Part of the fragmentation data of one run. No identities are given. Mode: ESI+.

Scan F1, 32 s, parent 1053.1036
129.0470:6, 132.0959:14, 133.1017:7, 136.0533:6, 204.0352:4, 220.0435:4, 604.3293:7, 922.0075:100, 923.0110:14, 924.0001:7, 998.0435:6

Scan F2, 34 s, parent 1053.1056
114.8878:8, 132.1038:7, 204.0626:10, 220.0332:7, 751.5175:8, 879.3506:7, 922.0056:100, 923.0101:34, 924.0115:6, 925.0139:6

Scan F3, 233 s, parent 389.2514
80.9227:14, 123.1107:18, 130.0834:14, 143.0854:18, 144.1169:13, 149.0266:14, 156.1050:14, 174.0880:17, 178.1141:26, 181.1348:15, 184.1262:13, 195.9955:14, 202.1047:22, 205.1275:100, 216.1122:16, 245.1526:13, 324.0204:13, 387.2408:14

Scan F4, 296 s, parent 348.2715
81.0676:16, 107.0466:18, 107.0783:16, 109.0950:16, 115.0371:17, 123.1143:16, 135.1147:16, 139.0715:15, 147.0696:15, 149.0944:16, 159.0545:16, 164.1082:17, 202.1024:22, 217.1560:16, 233.1876:100, 235.1986:18, 237.1237:18, 295.2210:22

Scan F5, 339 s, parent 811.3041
184.1440:9, 212.1106:8, 259.1256:8, 261.1102:7, 266.9015:6, 296.9886:7, 350.9818:8, 357.2024:7, 396.9956:8, 425.1337:100, 426.1372:25, 427.1268:11, 506.0728:7, 518.9706:8, 559.9114:7, 575.2315:8, 593.8160:7, 716.3075:6

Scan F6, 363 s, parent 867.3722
181.9654:3, 378.8959:2, 404.9566:3, 411.3420:3, 437.1931:9, 438.1939:4, 447.4138:3, 448.7898:2, 449.6830:3, 453.1668:100, 453.9120:2, 454.1702:27, 455.1665:11, 456.1694:3, 603.5386:2, 605.2051:4, 746.2208:2, 748.0084:3

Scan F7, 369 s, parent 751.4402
87.9637:9, 155.0760:10, 184.0671:8, 185.8824:7, 195.0700:7, 281.1787:9, 313.6703:6, 336.1151:7, 336.2536:6, 337.2276:13, 361.1880:7, 437.1920:100, 438.1939:22, 438.2557:8, 439.1953:12, 567.2822:11, 587.3854:8, 693.0834:7

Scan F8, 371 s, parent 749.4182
102.0830:15, 135.0063:8, 184.0699:15, 332.9523:8, 335.2142:8, 337.2645:8, 393.0762:8, 403.9413:9, 421.7281:9, 437.1369:8, 437.1919:100, 438.1964:35, 439.2231:8, 502.3680:12, 520.1215:10, 605.0391:9, 643.3105:10, 705.0411:10

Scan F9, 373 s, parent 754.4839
184.0713:12, 233.0306:6, 303.1221:6, 337.2421:5, 344.2102:5, 409.8593:5, 419.0254:5, 437.1936:100, 438.1930:34, 438.2357:8, 438.2639:6, 438.3564:6, 439.2020:11, 452.2873:5, 453.1816:9, 518.0103:7, 566.8372:5, 695.2148:6

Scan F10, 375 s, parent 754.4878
59.9488:5, 73.9720:5, 95.0441:6, 118.9982:6, 184.0715:19, 225.7508:5, 233.1885:5, 239.2347:6, 327.1306:7, 357.2087:6, 359.2113:5, 434.6644:5, 437.1939:100, 437.2390:9, 438.1964:15, 445.2173:5, 460.9189:7, 509.0911:5

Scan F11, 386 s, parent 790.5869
104.0993:13, 117.0865:18, 124.9898:13, 151.1429:14, 158.0109:14, 184.0696:100, 185.0722:12, 187.0660:12, 260.0510:12, 284.1532:11, 289.0295:13, 352.2861:11, 407.2979:18, 588.1662:14, 605.5395:26, 682.1110:12, 787.5941:13, 787.6704:15

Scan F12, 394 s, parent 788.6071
116.0694:13, 117.0803:10, 124.9985:13, 140.0650:11, 143.0118:11, 184.0703:100, 185.0784:10, 265.0371:11, 323.1965:10, 353.1523:11, 516.1571:13, 542.2347:10, 576.8866:10, 588.0891:12, 605.5687:16, 606.5482:17, 637.3039:10, 786.5840:11

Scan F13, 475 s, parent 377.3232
80.9425:24, 130.0768:29, 132.0956:24, 145.0589:24, 182.0774:100, 183.0770:22, 184.0738:26, 195.0880:25, 199.1055:20, 245.1155:23, 257.0943:25, 260.2114:19, 264.1096:26, 265.1117:22, 266.1387:26, 268.1141:25, 313.2446:20, 337.1949:21

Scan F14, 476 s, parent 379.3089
85.1120:6, 98.9894:6, 117.9530:7, 133.0912:5, 169.8908:6, 181.1215:11, 182.0816:18, 184.0758:8, 195.0837:25, 195.1143:5, 222.2163:7, 237.1391:6, 317.2290:6, 321.2354:6, 356.6611:6, 363.1778:6, 365.1618:6, 379.3079:100

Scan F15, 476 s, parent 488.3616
86.0924:16, 121.0606:13, 123.1100:14, 133.0614:13, 165.0110:16, 207.0587:37, 211.1069:16, 225.0695:19, 226.0243:14, 226.0887:14, 229.1173:13, 229.2798:17, 294.9363:14, 314.1269:19, 342.3023:14, 374.1596:14, 486.2753:22, 488.3632:100

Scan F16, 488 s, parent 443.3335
86.0538:12, 107.0839:14, 116.0780:20, 134.9971:13, 140.9819:14, 156.0134:14, 168.0383:32, 186.9249:15, 243.0441:13, 255.0649:15, 269.1666:14, 273.1800:13, 278.1837:13, 287.1504:14, 296.2868:14, 367.2775:14, 381.1591:16, 443.3311:100

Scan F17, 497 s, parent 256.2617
91.0502:13, 95.0830:14, 102.0878:12, 114.0863:20, 116.0588:10, 125.0900:10, 130.1245:11, 132.0615:10, 133.0548:12, 133.9621:12, 141.9751:12, 144.1328:12, 186.1853:13, 199.0721:13, 201.0966:10, 209.1047:13, 214.2121:28, 256.2624:100

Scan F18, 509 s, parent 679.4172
184.0697:14, 264.2600:3, 267.1254:3, 268.1216:3, 323.1813:4, 324.1942:7, 353.2654:4, 376.3584:3, 415.1573:3, 416.1764:3, 435.1935:3, 495.2654:5, 551.3296:5, 598.3934:3, 609.3944:3, 663.4423:5, 677.4244:3, 679.4181:100

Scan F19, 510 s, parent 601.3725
101.0533:11, 107.0463:8, 147.0756:5, 149.0555:9, 163.1091:24, 205.1154:7, 267.1187:85, 285.1313:6, 323.1821:100, 323.2249:6, 324.1834:17, 325.1849:7, 415.1724:9, 433.1774:9, 471.2358:15, 472.2357:7, 527.3004:17, 528.3013:6

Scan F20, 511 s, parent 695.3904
95.0836:17, 124.9989:12, 159.0800:10, 175.1102:10, 178.1749:11, 213.1107:13, 228.0958:11, 239.2288:11, 326.2003:11, 400.2980:10, 420.2518:10, 433.1079:12, 435.3489:9, 538.3079:10, 607.3837:10, 615.4547:10, 635.3792:12, 695.3877:100

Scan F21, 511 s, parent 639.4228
109.0962:10, 157.0456:12, 164.1290:9, 175.1286:11, 184.0673:15, 184.0829:12, 203.1449:13, 207.1373:12, 219.1736:100, 220.1717:22, 328.2464:9, 403.1707:10, 528.3159:9, 583.3619:16, 584.3865:11, 636.4269:15, 637.4208:10, 639.4272:48

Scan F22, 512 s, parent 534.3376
91.0518:8, 97.0566:7, 100.1081:8, 118.9440:8, 125.0253:8, 157.1300:7, 184.0730:10, 185.0865:8, 196.8788:7, 223.0943:9, 258.0704:9, 307.1803:8, 366.1465:7, 414.2375:7, 422.2129:26, 478.2762:7, 488.4173:7, 534.3377:100

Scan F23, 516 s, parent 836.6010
95.0830:4, 184.0703:100, 185.0746:8, 186.0774:12, 204.0905:4, 355.3416:4, 436.3057:4, 575.5036:9, 576.5125:5, 603.5295:4, 678.4834:4, 679.4663:4, 718.4833:5, 780.5502:6, 782.5696:6, 800.5792:4, 833.6790:4, 836.6018:15

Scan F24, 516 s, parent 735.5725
99.0885:6, 101.0653:7, 104.1028:6, 127.1462:6, 164.0057:7, 168.0601:6, 184.0703:100, 185.0728:14, 205.0997:6, 308.1887:6, 375.2485:6, 376.3158:14, 377.3178:8, 379.2816:86, 380.2872:27, 421.7979:6, 575.5038:7, 679.4156:15

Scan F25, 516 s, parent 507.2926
91.0501:20, 109.0949:17, 110.1043:21, 150.1623:18, 151.0723:19, 161.0543:27, 179.0698:55, 197.0788:100, 197.1134:17, 239.0919:19, 245.1127:19, 308.1433:19, 348.7770:20, 391.2067:21, 398.2763:19, 431.2608:17, 504.3232:22, 507.2911:54

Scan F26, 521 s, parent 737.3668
95.0829:13, 101.0682:35, 101.0971:10, 120.9645:10, 138.0491:8, 184.0699:100, 185.0722:14, 225.1329:8, 379.2822:14, 421.2568:26, 422.2584:9, 581.2436:14, 597.4930:10, 599.4880:11, 601.5085:9, 637.2992:17, 695.4500:11, 735.5207:8

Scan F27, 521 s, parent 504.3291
105.0670:14, 106.0372:18, 106.0740:13, 107.0529:16, 130.1334:14, 155.0076:21, 179.0672:30, 181.1167:29, 190.1198:14, 197.0786:65, 208.1336:14, 235.1292:13, 236.1295:17, 249.1061:29, 296.2352:15, 392.2031:16, 445.3137:13, 504.3286:100

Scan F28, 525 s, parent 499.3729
107.0443:31, 151.0723:17, 163.1079:13, 181.1192:15, 184.0713:14, 190.1191:44, 197.0773:11, 208.1304:23, 216.0961:14, 218.1176:21, 234.1106:12, 236.1265:100, 237.1284:15, 252.1180:17, 254.1349:26, 255.1402:19, 310.1999:19, 311.2848:12

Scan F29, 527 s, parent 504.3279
163.1103:22, 190.1214:27, 195.1395:11, 208.1281:22, 209.1436:11, 234.1081:22, 236.1256:44, 248.0966:12, 252.1175:13, 254.1371:12, 305.1687:16, 332.1803:17, 336.1389:14, 388.2411:13, 444.3046:52, 445.3078:23, 502.3153:13, 504.3273:100

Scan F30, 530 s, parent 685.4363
184.0701:100, 185.0706:15, 250.1553:12, 285.2740:14, 287.9799:13, 317.2050:17, 325.1334:12, 339.2927:22, 367.2816:12, 391.2067:13, 421.2306:20, 495.3083:13, 512.3264:12, 607.4304:31, 607.4918:15, 629.4112:13, 683.4505:16, 685.4350:41

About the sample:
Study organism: Homo sapiens
Mass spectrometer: maXis
Study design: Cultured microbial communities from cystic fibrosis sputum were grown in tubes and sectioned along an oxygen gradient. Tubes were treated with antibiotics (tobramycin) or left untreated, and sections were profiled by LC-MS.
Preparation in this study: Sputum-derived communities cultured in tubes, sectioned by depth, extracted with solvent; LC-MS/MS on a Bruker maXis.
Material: sputum culture section
Project: 3D WinCF Tubes
Accession: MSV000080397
